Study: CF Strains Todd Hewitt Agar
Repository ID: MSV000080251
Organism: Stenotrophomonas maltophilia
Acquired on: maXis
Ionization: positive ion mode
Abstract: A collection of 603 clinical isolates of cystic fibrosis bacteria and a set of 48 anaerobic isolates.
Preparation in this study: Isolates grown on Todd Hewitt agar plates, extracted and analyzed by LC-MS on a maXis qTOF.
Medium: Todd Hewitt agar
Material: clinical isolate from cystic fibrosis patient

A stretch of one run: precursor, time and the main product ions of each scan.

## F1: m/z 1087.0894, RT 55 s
120.0795 [11.3]
121.0803 [6.2]
166.0864 [17.7]
167.0884 [4.5]
339.1754 [6.1]
350.1172 [4.4]
365.1037 [4.9]
659.2423 [5.7]
922.0091 [100.0]
923.0078 [17.8]
925.0078 [5.7]

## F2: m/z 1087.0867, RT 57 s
166.0874 [15.1]
385.1677 [7.5]
571.1284 [7.7]
753.1870 [6.6]
922.0056 [100.0]
923.0047 [16.8]
924.0216 [5.5]

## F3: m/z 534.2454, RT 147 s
119.0764 [14.5]
143.1165 [17.8]
146.0604 [13.8]
188.0709 [100.0]
195.1110 [20.9]
199.0605 [14.1]
199.1180 [19.8]
203.1014 [15.5]
241.1537 [14.5]
245.0716 [14.5]
308.1699 [22.9]
309.1786 [16.9]
329.1030 [14.0]
378.1311 [14.3]

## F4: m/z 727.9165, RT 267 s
213.1207 [100.0]
214.1231 [17.2]
227.1071 [19.0]
229.1515 [27.6]
244.1241 [17.8]
315.1389 [20.8]
331.1628 [17.8]
341.1825 [16.7]
417.2010 [19.4]
428.2160 [20.6]
450.1846 [19.5]
473.2795 [19.7]
474.2770 [23.6]
618.3150 [16.9]

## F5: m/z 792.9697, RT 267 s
213.1194 [25.5]
229.1481 [20.6]
245.1122 [18.4]
274.0887 [26.9]
323.1293 [17.0]
326.2069 [100.0]
327.2061 [35.3]
344.1816 [25.1]
345.1866 [14.9]
407.1859 [15.8]
549.8104 [16.2]
581.3411 [15.6]
582.2858 [15.2]
665.3157 [14.6]

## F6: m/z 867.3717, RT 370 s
86.0930 [2.2]
135.0018 [2.3]
149.0172 [2.0]
176.0669 [2.5]
325.0082 [2.1]
437.1934 [3.4]
438.2037 [3.8]
452.8925 [2.3]
453.1667 [100.0]
454.1725 [24.4]
455.1715 [13.3]
456.1626 [4.6]
501.2832 [2.1]
806.4083 [2.1]

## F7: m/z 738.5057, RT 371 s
133.0982 [58.8]
188.9778 [49.6]
199.1852 [52.9]
437.0333 [49.6]
437.1953 [100.0]
438.1959 [60.5]
449.0168 [46.2]
466.9279 [65.5]
565.5081 [64.7]
566.5330 [63.8]
590.0005 [84.0]
647.2570 [51.2]
691.2007 [46.2]
738.4977 [94.9]

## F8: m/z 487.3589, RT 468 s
191.9628 [15.2]
193.0440 [10.3]
250.0258 [10.8]
260.9817 [9.3]
282.9792 [10.8]
295.0846 [10.8]
299.2311 [12.1]
300.8392 [10.4]
307.1486 [12.8]
358.9439 [13.0]
371.1625 [10.3]
397.1990 [10.8]
454.3444 [11.0]
487.3579 [100.0]

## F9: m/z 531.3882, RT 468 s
112.0274 [12.1]
133.0845 [9.5]
193.0495 [8.2]
249.7430 [8.2]
259.7947 [9.5]
265.1636 [10.0]
279.1000 [12.1]
318.0215 [10.7]
332.8750 [8.7]
389.2793 [8.8]
400.0329 [10.4]
414.8796 [10.0]
478.4054 [9.2]
531.3865 [100.0]

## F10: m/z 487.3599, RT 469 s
123.0372 [14.5]
131.0079 [12.2]
140.9605 [10.6]
180.9965 [13.1]
209.1086 [11.8]
215.1045 [10.4]
216.9277 [9.0]
272.9107 [9.0]
328.2592 [14.3]
330.8974 [9.8]
393.1520 [10.4]
461.1151 [10.4]
485.2822 [10.2]
487.3624 [100.0]

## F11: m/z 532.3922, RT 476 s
115.0757 [64.6]
148.0721 [55.2]
176.0826 [45.8]
237.1049 [50.0]
309.2309 [47.9]
328.9225 [61.4]
382.8617 [56.2]
385.3435 [52.1]
397.0445 [57.3]
399.2778 [47.9]
427.9135 [45.8]
438.9763 [46.9]
475.4489 [64.6]
532.3940 [100.0]

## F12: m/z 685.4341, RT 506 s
95.0832 [3.5]
174.1623 [3.1]
194.0258 [5.8]
204.1510 [4.1]
341.9014 [3.5]
353.2634 [100.0]
353.3121 [4.1]
354.2669 [33.5]
355.2704 [5.0]
490.0415 [3.2]
519.2633 [5.0]
553.3259 [3.6]
615.1799 [3.4]
685.4370 [31.4]

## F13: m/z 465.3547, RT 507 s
93.0685 [4.8]
186.9857 [6.1]
201.0416 [4.7]
207.0817 [5.2]
233.9812 [6.7]
293.2032 [5.7]
309.9660 [5.2]
343.2155 [5.1]
353.2349 [13.2]
354.2409 [5.4]
368.3609 [6.8]
378.1896 [5.9]
463.3259 [5.2]
465.3537 [100.0]

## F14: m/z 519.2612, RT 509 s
209.0171 [7.5]
295.2228 [11.2]
307.1074 [13.6]
321.3169 [8.9]
350.3788 [6.8]
366.1857 [7.1]
393.4290 [9.7]
422.2539 [7.3]
449.0133 [9.3]
449.3546 [7.7]
450.0544 [6.9]
472.8048 [6.9]
516.3561 [11.6]
519.2607 [100.0]

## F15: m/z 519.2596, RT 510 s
62.9533 [8.5]
69.8783 [12.4]
99.0807 [11.2]
177.0891 [8.4]
184.8873 [8.9]
251.1366 [13.1]
340.0109 [11.0]
363.1705 [9.6]
400.9559 [11.2]
421.1959 [8.9]
431.4037 [11.0]
517.2997 [9.2]
517.3408 [8.7]
519.2625 [100.0]

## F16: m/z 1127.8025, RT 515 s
295.3000 [7.0]
299.2554 [6.2]
345.1662 [6.5]
345.2474 [7.2]
397.0171 [7.2]
401.9281 [6.5]
465.3517 [100.0]
465.4109 [13.2]
466.3615 [53.5]
467.2232 [6.9]
467.3637 [7.3]
608.7527 [7.4]
786.9608 [7.2]
1079.0712 [6.6]

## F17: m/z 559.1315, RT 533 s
99.9990 [8.0]
164.9376 [8.4]
178.9140 [7.3]
223.0905 [8.1]
226.9164 [9.9]
229.1408 [8.4]
249.0555 [7.6]
283.0516 [7.3]
287.0132 [9.1]
323.2151 [7.7]
356.0788 [8.0]
373.1066 [8.8]
391.2746 [8.6]
559.1323 [100.0]

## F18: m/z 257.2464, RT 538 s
89.0562 [15.2]
93.0720 [11.4]
97.0979 [10.8]
133.0522 [18.4]
146.0568 [15.6]
147.0678 [12.6]
150.8083 [12.4]
154.1393 [9.0]
160.1624 [14.2]
175.0606 [100.0]
176.0613 [10.2]
186.0512 [14.0]
188.0669 [15.0]
189.0787 [11.4]

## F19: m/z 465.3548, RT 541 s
140.0652 [13.3]
147.1109 [12.2]
157.0905 [10.1]
162.9065 [12.7]
184.8954 [13.1]
250.1750 [13.3]
276.7635 [12.0]
333.2723 [14.8]
337.2198 [12.0]
353.2296 [15.4]
354.2328 [12.2]
371.6606 [11.0]
463.3165 [12.0]
465.3544 [100.0]

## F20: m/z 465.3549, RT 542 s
88.1114 [12.3]
88.9813 [8.7]
107.0817 [9.5]
140.0697 [9.0]
182.8869 [8.8]
191.1042 [12.0]
227.9984 [8.6]
345.2394 [8.4]
353.2287 [21.9]
362.9622 [7.9]
402.3779 [8.7]
420.3229 [9.8]
448.4226 [10.2]
465.3526 [100.0]

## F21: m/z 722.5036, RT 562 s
97.1001 [5.8]
177.1368 [6.0]
355.2851 [5.6]
495.2726 [10.3]
517.7600 [6.2]
551.3320 [10.0]
551.5046 [13.6]
552.5041 [15.4]
552.6295 [6.2]
607.3920 [12.0]
663.4550 [5.9]
685.4357 [100.0]
686.4394 [13.5]
703.4471 [10.0]

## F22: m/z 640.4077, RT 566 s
87.0456 [14.8]
88.0493 [16.8]
172.1037 [12.6]
200.1178 [26.6]
201.1259 [12.6]
203.1252 [11.6]
227.1259 [12.2]
285.8221 [14.4]
405.9793 [11.0]
535.4044 [12.4]
556.2289 [11.8]
577.3647 [11.0]
638.6326 [11.2]
640.4031 [100.0]

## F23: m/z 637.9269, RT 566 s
87.0436 [53.6]
115.0800 [49.0]
200.1232 [100.0]
203.1250 [39.4]
229.1487 [40.0]
260.1613 [48.4]
261.1705 [45.8]
287.1782 [40.0]
342.1955 [46.5]
417.2397 [42.6]
516.8601 [46.5]
547.8403 [41.3]
604.3948 [41.3]
635.3841 [51.6]

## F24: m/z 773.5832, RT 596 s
117.0866 [13.5]
133.0819 [12.9]
157.1026 [14.6]
158.1234 [14.2]
175.1302 [18.7]
177.1110 [12.7]
186.1243 [15.1]
189.0758 [13.3]
219.1728 [19.6]
233.1690 [12.5]
263.1888 [15.5]
371.2345 [12.9]
407.3012 [15.9]
773.5838 [100.0]

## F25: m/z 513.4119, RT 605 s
107.9661 [7.2]
122.0952 [8.1]
135.0029 [6.9]
146.0903 [7.2]
256.2628 [9.0]
281.0993 [8.8]
282.8151 [8.0]
283.2632 [7.2]
372.1663 [11.2]
415.3329 [9.1]
446.2657 [7.5]
491.7719 [8.1]
510.2193 [7.6]
513.4122 [100.0]

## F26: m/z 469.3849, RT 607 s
146.1045 [3.9]
175.9477 [3.6]
184.8927 [4.2]
295.2069 [3.5]
317.2201 [3.3]
326.8879 [3.3]
331.3744 [3.9]
381.3182 [4.2]
460.6705 [3.9]
466.3328 [3.8]
466.4160 [3.3]
466.5409 [6.4]
467.5392 [3.5]
469.3866 [100.0]

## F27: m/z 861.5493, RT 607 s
415.1732 [54.2]
416.1723 [29.7]
471.2310 [79.6]
471.2721 [28.6]
472.2321 [27.5]
527.2960 [100.0]
528.3022 [36.2]
581.2365 [27.7]
582.2310 [24.9]
619.3005 [22.2]
637.2836 [28.6]
637.3222 [27.9]
693.3576 [20.4]
731.4147 [25.2]

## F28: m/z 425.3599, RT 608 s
84.0797 [10.6]
109.0990 [10.8]
111.0931 [15.2]
139.0202 [10.2]
157.0831 [13.8]
162.0500 [8.5]
175.0344 [9.2]
184.8872 [9.6]
216.9191 [6.9]
237.0469 [6.2]
283.0997 [10.0]
324.3203 [6.7]
375.1564 [8.1]
425.3617 [100.0]

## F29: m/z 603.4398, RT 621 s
157.8293 [66.1]
163.0744 [53.1]
176.0620 [68.7]
225.0848 [100.0]
239.1578 [48.7]
284.8075 [60.0]
322.1302 [56.6]
337.1877 [47.0]
446.3512 [58.3]
488.2751 [47.8]
515.4702 [64.3]
559.4276 [53.9]
600.4243 [66.1]
601.4698 [62.6]

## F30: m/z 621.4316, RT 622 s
176.0616 [14.7]
265.0989 [14.0]
284.8103 [17.8]
303.1020 [14.3]
307.2241 [14.0]
326.2097 [13.1]
346.7744 [15.8]
420.2989 [14.3]
448.2547 [11.8]
613.1403 [15.8]
618.4186 [17.2]
619.3631 [38.7]
619.4434 [13.6]
621.4355 [100.0]

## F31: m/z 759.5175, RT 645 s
53.9214 [14.5]
80.9506 [13.9]
121.1005 [15.4]
195.0031 [100.0]
216.9138 [14.1]
233.1064 [15.2]
287.1823 [13.9]
380.2804 [14.1]
385.2393 [15.4]
504.9675 [14.3]
617.5265 [18.1]
718.4158 [13.6]
757.5189 [14.5]
759.5181 [15.7]

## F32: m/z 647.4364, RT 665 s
176.0372 [13.2]
206.1291 [15.8]
211.0617 [12.5]
216.9235 [15.6]
229.0782 [12.5]
242.2809 [13.8]
286.1506 [16.0]
310.9522 [14.7]
352.3260 [15.2]
489.9518 [13.0]
623.5189 [15.8]
644.4258 [12.5]
645.4506 [20.4]
647.4343 [100.0]

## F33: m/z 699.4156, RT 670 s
158.9599 [13.7]
162.0451 [14.1]
172.1272 [12.8]
175.1318 [11.9]
226.9487 [12.2]
234.9642 [16.5]
401.1155 [11.3]
406.3361 [12.8]
427.4000 [11.3]
462.2477 [11.9]
478.2449 [11.5]
649.5355 [11.7]
669.4141 [11.7]
699.4124 [100.0]

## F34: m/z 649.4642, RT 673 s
145.0688 [14.9]
162.0503 [14.9]
184.8822 [17.5]
211.0916 [15.1]
318.8842 [15.1]
537.2007 [15.8]
537.3463 [16.6]
589.4366 [17.0]
593.5416 [15.1]
646.9144 [25.2]
647.3341 [16.3]
647.4550 [39.3]
647.5652 [26.9]
649.4650 [100.0]

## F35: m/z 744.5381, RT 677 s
177.1665 [11.8]
195.0051 [33.2]
218.9154 [11.8]
226.9516 [12.9]
256.7351 [13.5]
304.0036 [11.8]
453.3170 [13.9]
537.0358 [13.3]
551.5179 [16.9]
572.3920 [15.4]
617.4984 [15.9]
619.5343 [12.2]
722.6130 [13.1]
744.5405 [100.0]

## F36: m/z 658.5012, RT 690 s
132.9859 [13.4]
135.0009 [23.4]
155.0021 [15.1]
163.0004 [15.3]
179.0788 [13.0]
225.0762 [21.3]
269.2419 [14.6]
377.3350 [15.7]
483.3665 [13.4]
546.3777 [32.2]
547.3797 [18.8]
554.2521 [15.7]
656.4942 [20.5]
658.4976 [100.0]

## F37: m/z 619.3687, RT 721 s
90.9935 [17.1]
135.0022 [15.9]
211.0915 [13.4]
218.9159 [24.0]
226.9456 [55.3]
275.1291 [17.1]
277.9358 [14.7]
283.2604 [14.7]
296.1890 [13.4]
361.9675 [15.9]
409.7334 [14.7]
616.5880 [24.0]
617.4150 [35.9]
619.3655 [100.0]

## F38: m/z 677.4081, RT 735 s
134.0173 [13.6]
163.0005 [17.5]
178.8874 [15.3]
181.1091 [15.6]
200.9484 [14.6]
268.2611 [14.1]
315.0962 [15.8]
316.1032 [18.7]
465.0086 [14.1]
551.3230 [13.9]
607.4145 [16.0]
611.4092 [14.4]
643.5809 [14.1]
677.4077 [100.0]

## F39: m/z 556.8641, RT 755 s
90.9778 [68.1]
120.9846 [61.7]
140.0186 [58.5]
178.1097 [73.4]
200.1409 [61.7]
216.9226 [100.0]
226.9511 [73.4]
285.0237 [68.1]
290.8730 [68.1]
302.0102 [61.7]
354.9839 [70.2]
420.9052 [61.7]
483.3155 [61.7]
509.4987 [61.7]

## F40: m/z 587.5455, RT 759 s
106.9688 [14.1]
163.0055 [14.7]
175.0291 [12.6]
176.0299 [14.1]
176.0642 [21.3]
191.1457 [12.4]
216.9181 [20.6]
218.9441 [14.3]
352.8909 [13.5]
371.2047 [13.2]
392.9751 [12.6]
459.3159 [12.8]
503.3102 [14.3]
587.5488 [100.0]

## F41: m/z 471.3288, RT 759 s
132.9846 [11.7]
134.0242 [11.7]
184.8829 [14.2]
216.9221 [12.7]
226.2759 [14.5]
255.0107 [16.2]
270.0515 [13.5]
304.0130 [12.7]
336.9790 [16.2]
370.1599 [16.0]
371.2431 [18.0]
410.2685 [13.2]
469.4171 [10.9]
471.3262 [100.0]

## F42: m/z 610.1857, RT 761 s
147.0673 [25.6]
149.0433 [22.5]
167.0555 [22.7]
175.0324 [24.5]
221.0851 [27.3]
239.0944 [29.7]
240.0937 [25.3]
241.0929 [25.3]
285.0103 [22.0]
299.0618 [39.9]
355.0698 [100.0]
356.0729 [52.2]
357.0674 [29.7]
415.0365 [24.2]

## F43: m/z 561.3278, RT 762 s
162.0487 [18.4]
162.9909 [14.5]
176.0641 [17.7]
197.0037 [15.7]
219.9227 [16.2]
257.0890 [19.4]
280.2648 [14.7]
355.0542 [14.0]
487.3013 [15.4]
515.3324 [24.8]
559.3793 [92.6]
559.5177 [100.0]
559.5731 [18.1]
561.3248 [76.7]

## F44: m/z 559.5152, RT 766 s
80.9490 [16.7]
176.0669 [10.9]
182.8898 [11.5]
183.0754 [11.8]
184.9766 [13.8]
216.9214 [19.5]
218.9289 [10.6]
226.9444 [13.1]
233.0422 [10.4]
283.2737 [11.1]
294.9379 [10.6]
515.3145 [14.8]
556.5479 [10.4]
559.5144 [100.0]

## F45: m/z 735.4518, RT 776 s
86.0928 [17.4]
125.0829 [19.3]
260.9329 [19.6]
320.2155 [20.6]
371.2421 [22.5]
461.9172 [18.0]
466.2984 [20.6]
516.3121 [20.6]
532.9695 [16.8]
538.3879 [19.0]
559.4719 [17.4]
733.4598 [18.0]
733.5466 [32.6]
735.4531 [100.0]

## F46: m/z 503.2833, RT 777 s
161.0117 [12.1]
162.0520 [39.1]
162.9929 [13.0]
184.8956 [11.9]
200.0364 [14.3]
233.1819 [14.3]
320.8678 [21.4]
371.1552 [12.1]
457.2770 [17.7]
458.2686 [12.5]
468.8017 [14.3]
501.3738 [11.2]
501.5237 [15.3]
503.2814 [100.0]

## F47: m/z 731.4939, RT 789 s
194.9992 [19.1]
216.9434 [5.6]
226.9525 [8.9]
245.8387 [5.3]
446.7385 [5.3]
495.2639 [5.4]
538.4860 [5.6]
685.4309 [12.3]
686.4415 [99.0]
687.4454 [100.0]
687.5211 [9.3]
688.4512 [25.4]
688.5895 [10.1]
689.4468 [8.2]
